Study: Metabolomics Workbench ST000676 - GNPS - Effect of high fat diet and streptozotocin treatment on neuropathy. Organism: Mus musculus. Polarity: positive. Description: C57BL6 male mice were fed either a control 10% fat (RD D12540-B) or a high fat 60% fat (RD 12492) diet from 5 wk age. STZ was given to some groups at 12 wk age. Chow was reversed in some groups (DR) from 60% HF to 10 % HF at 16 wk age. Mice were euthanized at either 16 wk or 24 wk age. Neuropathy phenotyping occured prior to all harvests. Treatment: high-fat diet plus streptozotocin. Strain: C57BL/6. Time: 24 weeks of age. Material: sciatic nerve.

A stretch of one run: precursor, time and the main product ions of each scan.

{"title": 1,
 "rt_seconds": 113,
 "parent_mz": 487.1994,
 "mass": [157.0633, 161.0200, 209.0758, 219.0543, 301.1330, 301.2922, 353.1272, 426.2558, 444.2848, 487.1980],
 "I": [14, 6, 9, 106, 11, 6, 65, 16, 31, 999]}

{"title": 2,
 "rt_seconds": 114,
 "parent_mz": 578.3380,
 "mass": [88.1122, 282.2791, 300.2876, 435.1706, 457.2018, 517.1688, 518.2546, 533.2783, 578.3338],
 "I": [145, 109, 78, 35, 562, 24, 519, 37, 999]}

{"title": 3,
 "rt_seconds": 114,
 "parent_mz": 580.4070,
 "mass": [184.0726, 301.1411, 302.1440, 504.3396, 522.3541, 580.4110],
 "I": [102, 118, 130, 55, 999, 157]}

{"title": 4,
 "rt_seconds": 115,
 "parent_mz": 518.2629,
 "mass": [104.1080, 119.0828, 133.0658, 192.9571, 313.2729, 321.2181, 457.2016, 459.2459, 475.2158, 518.2599],
 "I": [64, 28, 19, 22, 23, 21, 454, 425, 101, 999]}

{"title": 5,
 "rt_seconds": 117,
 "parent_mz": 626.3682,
 "mass": [276.0655, 464.3120, 485.2603, 524.3083, 542.3224, 544.3289, 572.3345, 590.3496, 608.3442, 626.3651],
 "I": [44, 35, 38, 29, 628, 46, 66, 166, 104, 999]}

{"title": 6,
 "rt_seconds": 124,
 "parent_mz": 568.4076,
 "mass": [184.0729, 492.3457, 510.3555, 568.4064],
 "I": [106, 61, 999, 155]}

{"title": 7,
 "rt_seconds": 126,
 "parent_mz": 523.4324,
 "mass": [59.0626, 104.1078, 184.0723, 185.0729, 258.1055, 311.2753, 463.2011, 505.3428, 505.3781, 506.2671, 523.4311],
 "I": [63, 29, 379, 106, 23, 19, 23, 169, 24, 36, 999]}

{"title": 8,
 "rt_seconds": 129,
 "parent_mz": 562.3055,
 "mass": [74.0973, 433.1463, 441.2038, 502.2579, 531.2747],
 "I": [57, 43, 701, 999, 124]}

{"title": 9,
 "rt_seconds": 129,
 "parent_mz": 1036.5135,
 "mass": [397.1990, 506.3592, 531.2733, 548.2990, 1036.5120],
 "I": [70, 81, 999, 497, 528]}

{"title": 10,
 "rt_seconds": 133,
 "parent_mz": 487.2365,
 "mass": [151.0509, 176.9907, 217.0978, 235.1078, 281.0714, 426.2447, 443.2532, 444.2563],
 "I": [44, 65, 133, 306, 219, 107, 152, 999]}

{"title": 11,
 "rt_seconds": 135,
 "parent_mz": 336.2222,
 "mass": [295.1932, 313.2033, 336.2175],
 "I": [999, 72, 141]}

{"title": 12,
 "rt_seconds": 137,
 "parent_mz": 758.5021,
 "mass": [441.2070, 459.2086, 502.2555, 758.4997],
 "I": [353, 36, 756, 999]}

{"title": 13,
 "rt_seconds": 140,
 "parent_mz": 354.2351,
 "mass": [59.0607, 88.1139, 103.0772, 123.1151, 273.2563, 295.1823, 295.2000, 295.2630, 309.2062, 309.2302, 313.2103, 336.2068, 337.2777, 337.3063],
 "I": [77, 94, 68, 74, 83, 367, 999, 259, 59, 132, 148, 92, 61, 215]}

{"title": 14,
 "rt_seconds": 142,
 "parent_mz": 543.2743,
 "mass": [59.0618, 89.0575, 90.0659, 133.0870, 134.0898, 135.0940, 177.1152, 327.2061, 328.2028, 328.2166, 329.2036, 330.2045, 330.2213, 361.1064, 395.1591, 395.1831, 413.2465, 417.1911, 437.1839, 483.2013, 484.2142, 485.2163, 499.1905, 508.3286, 525.8971, 526.4146, 526.4443, 543.2737],
 "I": [142, 27, 25, 38, 18, 16, 9, 13, 52, 11, 146, 52, 15, 7, 17, 7, 7, 22, 11, 18, 8, 12, 97, 33, 16, 32, 25, 999]}

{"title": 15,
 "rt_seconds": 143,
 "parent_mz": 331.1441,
 "mass": [91.0533, 149.0226, 150.0276, 205.1009, 220.1242, 223.1467, 225.0704, 235.1485, 236.1184, 251.1401, 281.1058, 314.1465, 314.2777, 331.1466],
 "I": [50, 98, 51, 88, 858, 48, 45, 872, 121, 102, 50, 131, 56, 999]}

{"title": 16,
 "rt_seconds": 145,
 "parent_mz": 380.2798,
 "mass": [102.1277, 149.0230, 195.1236, 205.0887, 279.1594, 321.2113, 322.2200, 339.1932, 363.3026],
 "I": [999, 73, 53, 47, 58, 378, 53, 63, 93]}

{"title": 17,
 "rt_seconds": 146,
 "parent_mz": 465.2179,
 "mass": [74.0986, 119.0819, 131.0828, 145.1014, 197.0638, 220.1221, 223.1480, 225.0645, 235.1467, 237.1625, 281.1039, 292.2973, 293.1957, 293.3034, 301.1317, 311.3092, 311.3426, 313.1429, 331.1443, 361.2061, 391.2842, 405.2173, 447.3051, 465.2225],
 "I": [71, 51, 79, 59, 68, 359, 135, 75, 963, 226, 58, 78, 40, 326, 57, 117, 58, 55, 999, 148, 46, 41, 346, 322]}

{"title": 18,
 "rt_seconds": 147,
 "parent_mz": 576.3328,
 "mass": [119.0843, 133.0632, 149.0213, 263.1254, 279.1574, 280.1572, 307.1153, 397.2067, 411.1750, 487.2862, 531.2723, 576.3304],
 "I": [178, 62, 26, 58, 40, 29, 31, 102, 32, 29, 632, 999]}

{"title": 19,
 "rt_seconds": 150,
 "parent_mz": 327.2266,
 "mass": [59.0627, 62.0611, 98.9834, 152.0596, 153.0661, 174.9891, 215.0221, 228.0902, 233.0397, 251.0023, 251.0540, 282.2877, 309.2888, 310.2869, 327.2247],
 "I": [8, 8, 34, 13, 15, 35, 14, 6, 18, 33, 17, 12, 19, 14, 999]}

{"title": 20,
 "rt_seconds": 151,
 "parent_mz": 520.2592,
 "mass": [147.0185, 321.0292, 377.0909, 433.1537, 503.2303, 520.2620],
 "I": [53, 228, 794, 339, 999, 444]}

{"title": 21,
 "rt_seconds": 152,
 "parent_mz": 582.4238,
 "mass": [184.0735, 506.3659, 524.3683, 582.4193],
 "I": [69, 64, 999, 152]}

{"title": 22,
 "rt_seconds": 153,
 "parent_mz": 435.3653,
 "mass": [133.0861, 147.0167, 165.0253, 177.1127, 183.0444, 195.1235, 228.9985, 229.0195, 239.1460, 293.2279, 375.2265, 377.2430, 379.1102, 390.3329, 400.3428, 417.3356, 418.3117, 435.3604],
 "I": [145, 42, 22, 46, 106, 32, 78, 52, 453, 59, 100, 89, 89, 91, 46, 35, 47, 999]}

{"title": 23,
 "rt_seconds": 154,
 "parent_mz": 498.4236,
 "mass": [89.0610, 119.0846, 133.0865, 134.0899, 156.0812, 177.1096, 178.1151, 179.1211, 184.0695, 219.1731, 241.1534, 283.1764, 284.1773, 285.1834, 316.9254, 347.2292, 372.9617, 372.9735, 385.0126, 438.2100, 438.3036, 463.4062, 480.4056, 481.2924, 481.3183, 481.3486, 481.4008, 498.4237],
 "I": [24, 21, 36, 13, 10, 15, 19, 17, 9, 13, 8, 79, 149, 150, 10, 18, 35, 15, 13, 11, 9, 12, 19, 14, 20, 16, 201, 999]}

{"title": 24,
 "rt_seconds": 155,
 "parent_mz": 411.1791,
 "mass": [59.0636, 89.0594, 105.0678, 119.0898, 128.9501, 133.0588, 133.0743, 133.0882, 195.1118, 196.1294, 197.1284, 247.0966, 261.1120, 309.2108, 310.2092, 310.2374, 348.9035, 351.2458, 393.3420, 394.3466, 411.1761],
 "I": [56, 69, 75, 80, 55, 795, 169, 85, 102, 132, 407, 115, 118, 580, 999, 129, 46, 137, 145, 388, 672]}

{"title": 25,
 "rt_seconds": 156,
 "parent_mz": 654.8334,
 "mass": [337.0230, 393.0868, 525.1799, 581.2424, 582.2462, 637.3048, 638.3103],
 "I": [57, 53, 173, 582, 134, 999, 477]}

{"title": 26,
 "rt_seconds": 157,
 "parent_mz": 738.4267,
 "mass": [101.1073, 102.0901, 102.1267, 413.2638, 525.1811, 581.2412, 637.3022, 659.2968, 738.4195],
 "I": [9, 21, 172, 9, 9, 60, 186, 8, 999]}

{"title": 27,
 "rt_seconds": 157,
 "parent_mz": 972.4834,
 "mass": [581.2399, 637.3056, 638.3085, 654.3332, 972.4805],
 "I": [122, 999, 77, 355, 354]}

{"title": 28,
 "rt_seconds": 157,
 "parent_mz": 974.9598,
 "mass": [581.2411, 637.3044, 638.3115, 639.3106, 654.3310, 659.2849, 660.2838, 966.4424, 974.9607],
 "I": [100, 930, 106, 53, 187, 664, 53, 74, 999]}

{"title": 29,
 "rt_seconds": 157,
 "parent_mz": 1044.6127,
 "mass": [391.2821, 408.3684, 581.2442, 637.3063, 654.3328, 1044.6155],
 "I": [68, 63, 73, 999, 546, 317]}

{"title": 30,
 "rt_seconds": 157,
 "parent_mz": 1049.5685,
 "mass": [413.2641, 413.3216, 659.2859, 1049.5659],
 "I": [426, 235, 347, 999]}

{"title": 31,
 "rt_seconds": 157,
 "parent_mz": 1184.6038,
 "mass": [397.1997, 531.2741, 548.2976, 637.3032, 1184.5985],
 "I": [50, 999, 183, 45, 576]}

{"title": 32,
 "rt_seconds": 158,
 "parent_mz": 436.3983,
 "mass": [86.0984, 113.0719, 124.9993, 149.0232, 155.1185, 167.0351, 172.1417, 184.0742, 195.1212, 261.1408, 279.1623, 308.2983, 377.1260, 391.2833, 391.3448],
 "I": [65, 68, 198, 878, 203, 176, 100, 160, 242, 69, 218, 50, 49, 999, 140]}

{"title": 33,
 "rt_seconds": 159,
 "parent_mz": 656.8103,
 "mass": [525.1805, 527.1871, 581.2410, 582.2422, 583.2487, 637.3043, 638.3085, 639.3123, 640.3172, 654.3309, 656.8085],
 "I": [45, 99, 202, 105, 345, 605, 47, 999, 106, 93, 225]}

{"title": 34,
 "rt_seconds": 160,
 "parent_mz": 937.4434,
 "mass": [301.1398, 659.2873, 937.4402],
 "I": [350, 880, 999]}

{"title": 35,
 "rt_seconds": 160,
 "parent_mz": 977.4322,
 "mass": [659.2881, 660.2932, 977.4371],
 "I": [992, 70, 999]}

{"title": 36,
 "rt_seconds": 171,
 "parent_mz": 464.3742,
 "mass": [74.0964, 85.1015, 88.1091, 124.9992, 184.0706, 292.3050, 310.3071, 406.3288, 417.3302, 429.1010, 429.3449, 431.0724, 431.0950, 446.3017, 446.3195, 447.2999, 464.3780],
 "I": [243, 11, 19, 16, 51, 139, 77, 12, 12, 12, 36, 18, 18, 12, 73, 12, 999]}

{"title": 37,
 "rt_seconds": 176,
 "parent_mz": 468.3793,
 "mass": [283.1724, 294.3147, 295.3181, 296.3217, 312.3297, 313.3296, 314.3295, 394.2982, 424.2855, 425.3007, 450.3290, 466.8286],
 "I": [148, 541, 414, 932, 210, 194, 496, 192, 53, 265, 999, 64]}

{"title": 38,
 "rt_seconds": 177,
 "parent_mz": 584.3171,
 "mass": [107.0479, 159.0797, 175.0118, 253.1208, 371.2147, 483.1740, 483.2010, 510.2895, 524.2372, 526.2679, 539.2554, 584.3121],
 "I": [37, 139, 32, 34, 25, 29, 73, 37, 48, 99, 616, 999]}

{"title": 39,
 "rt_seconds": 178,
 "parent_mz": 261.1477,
 "mass": [67.0614, 98.9755, 99.9782, 105.0685, 140.0007, 141.0050, 158.9927, 159.0038, 159.0323, 160.0038, 160.0328, 178.0668, 200.0511, 201.0285, 201.0665, 202.1126],
 "I": [70, 999, 215, 118, 301, 222, 109, 271, 308, 327, 109, 153, 81, 203, 163, 82]}

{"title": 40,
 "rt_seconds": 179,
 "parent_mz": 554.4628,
 "mass": [133.0849, 207.0325, 223.0624, 266.9984, 281.0514, 297.0780, 327.2039, 341.0205, 343.3258, 355.0689, 371.0999, 420.1874, 537.1479, 537.4349, 554.4614],
 "I": [36, 62, 147, 115, 143, 37, 40, 30, 31, 431, 698, 57, 65, 383, 999]}

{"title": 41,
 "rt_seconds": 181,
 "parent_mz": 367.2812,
 "mass": [88.1121, 89.1157, 280.0987, 322.3087],
 "I": [999, 397, 51, 164]}

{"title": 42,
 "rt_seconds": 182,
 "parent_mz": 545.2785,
 "mass": [183.0403, 229.0012, 379.1061, 435.1692, 545.2750],
 "I": [128, 295, 99, 999, 522]}

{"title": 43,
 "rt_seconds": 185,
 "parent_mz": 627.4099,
 "mass": [219.1732, 301.1426, 627.4180],
 "I": [736, 30, 999]}

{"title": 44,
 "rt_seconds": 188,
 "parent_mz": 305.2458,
 "mass": [113.0644, 200.1740, 203.1344, 222.0554, 245.0295, 270.1389, 288.2266, 305.2439],
 "I": [48, 192, 194, 135, 213, 74, 999, 927]}

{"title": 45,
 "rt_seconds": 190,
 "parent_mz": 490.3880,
 "mass": [83.0830, 100.1131, 133.0813, 149.0264, 151.0742, 253.1812, 313.2701, 389.2629, 405.2504, 414.3476, 429.2664, 430.2764, 432.3556, 441.3105, 447.2783, 455.3334, 455.3508, 455.3829, 472.3155, 473.3927],
 "I": [69, 999, 59, 62, 94, 81, 627, 451, 154, 310, 237, 290, 317, 53, 54, 488, 217, 325, 111, 221]}

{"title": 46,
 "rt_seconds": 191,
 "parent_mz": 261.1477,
 "mass": [98.9758, 99.9773, 140.0019, 141.0030, 158.9981, 159.0341, 159.9967, 160.0074, 160.0235, 160.0467, 201.0660, 220.0597, 226.1342, 226.1522, 243.2024, 244.1630],
 "I": [999, 197, 262, 233, 434, 434, 249, 62, 124, 249, 105, 146, 74, 296, 153, 538]}

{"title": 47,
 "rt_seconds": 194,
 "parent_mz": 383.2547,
 "mass": [301.1395, 323.2268, 341.2373, 383.2562],
 "I": [81, 988, 42, 999]}

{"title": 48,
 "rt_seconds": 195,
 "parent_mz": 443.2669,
 "mass": [309.2095, 323.2248, 383.2496],
 "I": [401, 999, 246]}

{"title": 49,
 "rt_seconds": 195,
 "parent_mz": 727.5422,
 "mass": [309.2088, 323.2248, 383.2498, 443.2664, 607.4997, 667.5197, 727.5384],
 "I": [91, 53, 56, 194, 101, 999, 156]}

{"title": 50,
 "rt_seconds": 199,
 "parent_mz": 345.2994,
 "mass": [98.9849, 109.1022, 153.0654, 181.0114, 215.0317, 216.0267, 229.0955, 253.2514, 262.9821, 271.2591, 285.1685, 309.2437, 310.1838, 327.2890, 328.0211, 328.0839, 328.1441, 328.2011, 328.2887, 329.0079, 345.3018],
 "I": [70, 49, 50, 79, 45, 62, 59, 201, 125, 59, 416, 57, 49, 999, 92, 766, 69, 92, 126, 79, 654]}

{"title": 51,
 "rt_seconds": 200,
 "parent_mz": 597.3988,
 "mass": [219.1737, 580.3764, 597.4023],
 "I": [999, 94, 853]}
